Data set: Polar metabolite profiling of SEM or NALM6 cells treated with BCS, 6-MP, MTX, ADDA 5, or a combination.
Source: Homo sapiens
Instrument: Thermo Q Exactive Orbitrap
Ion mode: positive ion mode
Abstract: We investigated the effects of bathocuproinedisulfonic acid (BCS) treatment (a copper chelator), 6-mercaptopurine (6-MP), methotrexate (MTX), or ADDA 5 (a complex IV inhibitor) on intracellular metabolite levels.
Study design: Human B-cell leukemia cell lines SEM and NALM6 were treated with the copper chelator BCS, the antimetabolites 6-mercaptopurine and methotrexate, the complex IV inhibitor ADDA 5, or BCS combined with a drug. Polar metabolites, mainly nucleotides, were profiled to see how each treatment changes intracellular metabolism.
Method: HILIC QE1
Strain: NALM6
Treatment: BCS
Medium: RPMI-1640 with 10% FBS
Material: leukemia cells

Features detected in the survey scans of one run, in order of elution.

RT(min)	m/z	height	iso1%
10.97	444.078	7.5e4	-
10.97	289.066	7.0e4	-
10.97	271.095	5.8e4	-
10.97	457.072	5.7e4	-
10.97	163.097	5.5e4	-
10.97	324.092	5.3e4	-
10.97	331.076	4.6e4	-
10.97	236.076	4.4e4	-
11.00	344.108	6.6e5	14
11.00	365.082	4.7e5	-
11.00	172.024	2.3e5	-
11.00	319.077	1.8e5	-
11.00	207.061	1.3e5	-
11.00	147.028	1.3e5	-
11.00	360.053	1.2e5	-
11.00	383.092	1.1e5	-
11.00	340.079	1.1e5	-
11.00	240.050	1.1e5	-
11.00	740.008	9.2e4	-
11.00	255.008	8.4e4	-
11.00	445.177	7.8e4	-
11.00	193.008	6.5e4	-
11.00	302.098	5.7e4	-
11.00	145.060	5.3e4	-
11.00	186.039	5.2e4	-
11.00	179.027	5.0e4	-
11.03	247.055	5.8e5	11
11.03	244.045	2.3e5	-
11.03	338.071	1.8e5	-
11.03	377.082	1.7e5	-
11.03	446.093	1.3e5	-
11.03	200.040	1.3e5	-
11.03	315.067	1.1e5	-
11.03	386.080	9.5e4	-
11.03	112.075	8.6e4	-
11.03	290.268	7.9e4	-
11.03	537.190	7.3e4	-
11.03	320.108	7.2e4	-
11.03	355.097	6.8e4	-
11.05	158.986	2.6e5	-
11.05	270.001	2.6e5	-
11.05	198.017	2.3e5	-
11.05	165.051	1.9e5	-
11.05	443.051	1.6e5	-
11.05	165.067	1.3e5	-
11.05	197.022	1.2e5	-
11.05	465.033	1.2e5	-
11.05	194.029	9.8e4	-
11.05	226.974	8.4e4	-
11.05	349.017	6.9e4	-
11.05	323.045	6.5e4	-
11.05	160.983	6.0e4	-
11.08	156.990	6.6e5	-
11.08	228.975	3.3e5	-
11.08	154.990	3.2e5	-
11.08	213.035	2.7e5	-
11.08	236.051	2.3e5	-
11.08	229.973	8.9e4	-
11.08	254.061	7.4e4	-
11.11	195.025	5.9e5	-
11.11	182.077	2.7e5	-
11.11	199.015	2.2e5	-
11.11	141.051	2.1e5	-
11.11	157.988	1.7e5	-
11.11	115.964	1.1e5	-
11.11	344.991	7.1e4	-
11.11	330.336	6.0e4	-
11.11	208.060	5.4e4	-
11.11	485.219	4.7e4	-
11.14	82.014	1.1e5	-
11.14	97.076	5.8e4	-
11.14	142.086	5.2e4	-
11.16	307.077	7.7e5	10
11.16	172.071	6.9e4	-
11.16	132.076	6.7e4	-
11.19	94.045	8.1e4	-
11.19	206.044	7.8e4	-
11.19	137.058	6.8e4	-
11.19	367.005	6.3e4	-
11.19	705.937	6.1e4	-
11.19	265.066	4.9e4	-
11.19	467.114	4.9e4	-
11.19	226.159	4.8e4	-
11.19	198.185	3.8e4	-
11.22	590.088	1.8e5	-
11.22	196.016	1.0e5	-
11.22	179.045	7.1e4	-
11.22	706.081	5.5e4	-
11.22	182.044	4.5e4	-
11.24	169.977	4.9e5	-
11.24	139.988	4.5e5	-
11.24	203.006	3.0e5	-
11.24	181.014	3.0e5	-
11.24	366.066	2.1e5	-
11.24	141.983	1.9e5	-
11.24	203.150	1.3e5	-
11.24	617.947	1.2e5	-
11.24	183.009	9.7e4	-
11.24	396.998	5.8e4	-
11.24	362.070	5.7e4	-
